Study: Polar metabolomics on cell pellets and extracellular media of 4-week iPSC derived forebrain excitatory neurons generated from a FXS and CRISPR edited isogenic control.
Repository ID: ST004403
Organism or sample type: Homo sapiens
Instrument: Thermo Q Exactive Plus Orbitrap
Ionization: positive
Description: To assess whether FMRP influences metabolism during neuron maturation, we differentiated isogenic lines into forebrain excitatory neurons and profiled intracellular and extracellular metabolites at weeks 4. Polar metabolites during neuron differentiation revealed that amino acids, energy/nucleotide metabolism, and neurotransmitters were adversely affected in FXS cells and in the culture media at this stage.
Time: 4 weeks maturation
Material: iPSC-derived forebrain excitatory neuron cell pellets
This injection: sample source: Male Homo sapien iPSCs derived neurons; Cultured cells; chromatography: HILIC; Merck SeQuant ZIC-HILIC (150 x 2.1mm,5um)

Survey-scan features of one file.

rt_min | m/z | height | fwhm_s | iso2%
5.33 | 110.072 | 2.5e7 | 33 | -
5.35 | 180.077 | 4.3e6 | 33 | -
5.35 | 87.100 | 4.2e6 | 7 | -
5.38 | 204.123 | 6.6e7 | 27 | 1
5.38 | 156.077 | 7.5e6 | 14 | -
5.38 | 131.118 | 1.2e6 | 17 | -
5.42 | 118.087 | 6.7e6 | 10 | -
5.42 | 239.119 | 4.0e6 | 25 | -
5.45 | 86.097 | 1.0e8 | 10 | -
5.45 | 111.075 | 1.5e6 | 30 | -
5.45 | 132.107 | 1.2e6 | 21 | -
5.45 | 239.079 | 1.2e6 | 16 | -
5.45 | 239.126 | 1.2e6 | 18 | -
5.45 | 92.111 | 1.1e6 | 31 | -
5.47 | 240.109 | 6.3e7 | 28 | 4
5.47 | 241.102 | 3.2e7 | 28 | -
5.47 | 715.304 | 3.1e6 | 28 | 23
5.47 | 139.119 | 2.0e6 | 38 | -
5.47 | 239.122 | 1.9e6 | 23 | -
5.50 | 370.201 | 1.8e7 | 20 | -
5.50 | 133.105 | 1.5e7 | 6 | -
5.52 | 173.129 | 2.4e6 | 24 | -
5.52 | 132.097 | 1.7e6 | 21 | -
5.54 | 239.106 | 7.3e8 | 28 | -
5.54 | 477.205 | 7.5e7 | 28 | 8
5.54 | 132.098 | 1.5e6 | 21 | -
5.57 | 371.204 | 3.3e6 | 20 | -
5.57 | 131.118 | 1.8e6 | 23 | -
5.57 | 104.053 | 1.4e6 | 8 | -
5.59 | 132.102 | 2.3e8 | 23 | -
5.59 | 86.097 | 1.3e8 | 20 | -
5.59 | 118.087 | 8.1e6 | 21 | -
5.59 | 88.076 | 3.3e6 | 8 | -
5.61 | 133.032 | 7.8e6 | 8 | -
5.64 | 113.108 | 1.9e6 | 14 | -
5.68 | 150.058 | 3.2e7 | 14 | 5
5.68 | 737.286 | 4.1e6 | 42 | -
5.68 | 388.157 | 1.8e6 | 16 | 13
5.71 | 133.032 | 1.0e7 | 10 | 4
5.71 | 443.196 | 9.2e6 | 11 | -
